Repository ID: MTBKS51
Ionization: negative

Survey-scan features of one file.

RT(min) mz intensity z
15.21 1119.857 2.9e1 -
15.21 102.940 2.2e1 -
15.21 176.861 2.2e1 -
15.22 114.936 4.7e1 -
15.22 184.867 2.6e1 -
15.22 925.228 2.4e1 -
15.23 201.860 3.7e1 -
15.23 697.497 2.7e1 -
15.23 217.858 1.7e1 -
15.23 141.925 1.6e1 -
15.23 169.875 1.3e1 -
15.24 274.789 4.5e1 -
15.25 708.482 3.6e1 -
15.25 118.932 3.0e1 -
15.25 817.427 1.3e1 -
15.26 125.931 5.8e1 -
15.26 283.784 1.9e1 -
15.26 197.861 1.7e1 -
15.27 705.447 3.7e1 -
15.27 174.864 3.6e1 -
15.27 325.192 2.6e1 -
15.27 275.786 2.0e1 -
15.27 599.445 1.5e1 -
15.27 387.706 1.5e1 -
15.27 183.862 1.4e1 -
15.30 1120.870 2.3e1 -
15.30 217.852 1.8e1 -
15.31 979.787 2.7e1 -
15.31 102.935 2.4e1 -
15.31 981.819 1.5e1 -
15.31 461.115 3.3e1 -
15.31 681.438 2.5e1 -
15.31 176.865 2.0e1 -
15.32 572.439 1.7e1 -
15.33 118.928 3.7e1 -
15.33 272.785 2.5e1 -
15.33 1106.857 2.4e1 -
15.33 709.472 2.1e1 -
15.33 671.553 1.5e1 -
15.34 965.801 6.0e1 -
15.35 681.429 3.1e1 -
15.35 275.796 1.6e1 -
15.35 316.781 1.6e1 -
15.36 190.861 1.6e1 -
15.37 465.341 3.0e1 -
15.37 713.174 2.7e1 -
15.37 1120.824 2.5e1 -
15.37 837.491 2.0e1 -
15.37 374.716 2.2e1 -
15.37 217.854 2.2e1 -
15.37 176.860 2.1e1 -
15.37 184.862 2.0e1 -
15.37 452.338 1.3e1 -
15.37 137.013 1.1e1 -
15.38 325.184 2.1e1 -
15.38 214.868 1.3e1 -
15.39 839.470 2.2e1 -
15.39 951.767 2.1e1 -
15.39 980.775 2.1e1 -
15.39 375.715 1.9e1 -
15.39 739.502 1.7e1 -
15.40 805.610 3.1e1 -
15.41 118.931 3.2e1 -
15.41 272.792 2.9e1 -
15.41 1105.870 1.9e1 -
15.41 926.247 1.6e1 -
15.42 708.474 4.6e1 -
15.42 705.462 3.2e1 -
15.42 741.462 3.1e1 -
15.42 184.866 2.5e1 -
15.42 712.502 2.6e1 -
15.42 293.180 2.1e1 -
15.42 714.185 1.6e1 -
15.42 744.479 1.5e1 -
15.42 967.790 1.4e1 -
15.43 980.794 1.9e1 -
15.43 383.704 1.6e1 -
15.43 185.862 1.4e1 -
15.44 134.897 3.0e1 -
15.45 283.784 2.6e1 -
15.46 299.777 2.6e1 -
15.46 197.863 2.0e1 -
15.47 274.793 4.3e1 -
15.47 218.856 1.5e1 -
15.47 141.929 9.1e0 -
15.48 711.508 3.6e1 -
15.48 465.343 3.5e1 -
15.48 374.720 2.3e1 -
15.49 805.623 2.6e1 -
15.50 275.789 2.0e1 -
15.50 383.710 1.5e1 -
15.51 118.934 2.8e1 -
15.51 145.927 1.5e1 -
15.51 198.867 1.1e1 -
15.52 114.937 5.1e1 -
15.52 683.505 3.6e1 -
15.52 925.232 2.6e1 -
15.52 172.872 1.0e1 -
15.53 201.860 2.7e1 -
15.53 189.854 1.8e1 -
15.53 691.534 1.6e1 -
15.54 708.478 4.5e1 -
15.54 480.372 4.5e1 -
15.54 741.475 3.7e1 1
15.55 686.494 3.8e1 -
15.55 316.781 1.8e1 -
15.56 711.494 3.8e1 -
15.56 600.460 1.7e1 -
15.57 274.795 4.4e1 -
15.57 485.281 3.6e1 -
15.57 705.446 3.2e1 -
15.57 102.938 3.0e1 -
15.57 686.482 2.9e1 -
15.58 1105.827 2.4e1 -
15.59 396.262 1.2e1 -
15.61 599.445 2.5e1 -
15.62 572.426 2.4e1 -
15.63 713.187 3.2e1 -
15.63 293.179 2.3e1 -
15.63 169.879 1.6e1 -
15.64 980.779 3.7e1 -
15.64 805.626 3.5e1 -
15.64 197.859 2.0e1 -
15.64 816.468 1.8e1 -
15.64 465.335 4.2e1 1
15.64 925.218 3.1e1 -
15.64 374.712 2.1e1 -
15.65 274.791 4.5e1 -
15.66 713.498 2.0e1 -
15.67 134.895 2.0e1 -
15.67 169.874 1.2e1 -
15.68 979.790 3.9e1 -
15.69 174.863 2.8e1 -
15.69 284.777 1.1e1 -
15.69 713.178 2.9e1 -
15.70 1119.853 4.2e1 -
15.70 705.459 2.9e1 -
15.70 272.798 2.2e1 -
15.70 692.560 1.1e1 -
15.71 815.499 3.8e1 -
15.71 1105.853 2.7e1 -
15.72 966.804 5.4e1 1
15.72 885.649 8.3e0 -
15.73 260.796 1.0e1 -
15.74 174.868 2.9e1 -
15.74 325.185 1.6e1 -
15.74 290.783 1.3e1 -
15.74 807.614 1.3e1 -
15.74 467.321 1.2e1 -
15.75 685.487 5.9e1 1
15.75 101.934 5.4e1 -
15.75 485.287 4.5e1 -
15.75 272.793 2.6e1 -
15.75 709.462 2.3e1 -
15.75 714.166 1.8e1 -
15.75 299.791 1.5e1 -
15.75 708.476 2.7e1 -
15.76 967.816 2.4e1 -
15.76 214.867 1.6e1 -
15.77 216.853 4.7e1 -
15.78 1120.851 4.1e1 -
15.79 979.786 5.6e1 -
15.79 395.262 3.8e1 -
15.79 815.486 3.4e1 -
15.79 952.773 1.7e1 -
15.80 593.167 9.1e0 -
15.81 1048.776 1.7e1 -
15.81 1148.854 1.3e1 -
15.81 669.504 3.3e1 -
15.81 442.157 1.7e1 -
15.82 979.770 5.5e1 -
15.82 980.789 4.5e1 -
15.83 255.238 3.1e1 -
15.83 174.863 2.8e1 -
15.83 901.691 1.8e1 -
15.84 357.155 4.4e1 -
15.84 356.165 2.6e1 -
15.84 142.938 1.1e1 -
15.85 451.330 5.8e1 -
15.85 222.844 1.6e1 -
15.86 697.491 3.6e1 -
15.86 1106.860 3.5e1 -
15.86 952.820 1.6e1 -
15.86 189.855 1.3e1 -
15.86 290.792 1.1e1 -
15.86 144.926 5.1e1 -
15.86 125.930 4.5e1 -
15.86 102.934 1.5e1 -
15.87 134.896 2.5e1 -
15.88 805.622 4.2e1 -
15.88 926.215 2.2e1 -
15.89 201.861 3.6e1 -
15.89 479.362 2.3e1 -
15.89 197.855 2.0e1 -
15.90 685.482 5.3e1 -
15.90 118.933 2.8e1 -
15.90 374.722 1.8e1 -
15.91 980.775 4.2e1 -
15.91 283.786 1.8e1 -
15.91 272.793 1.7e1 -
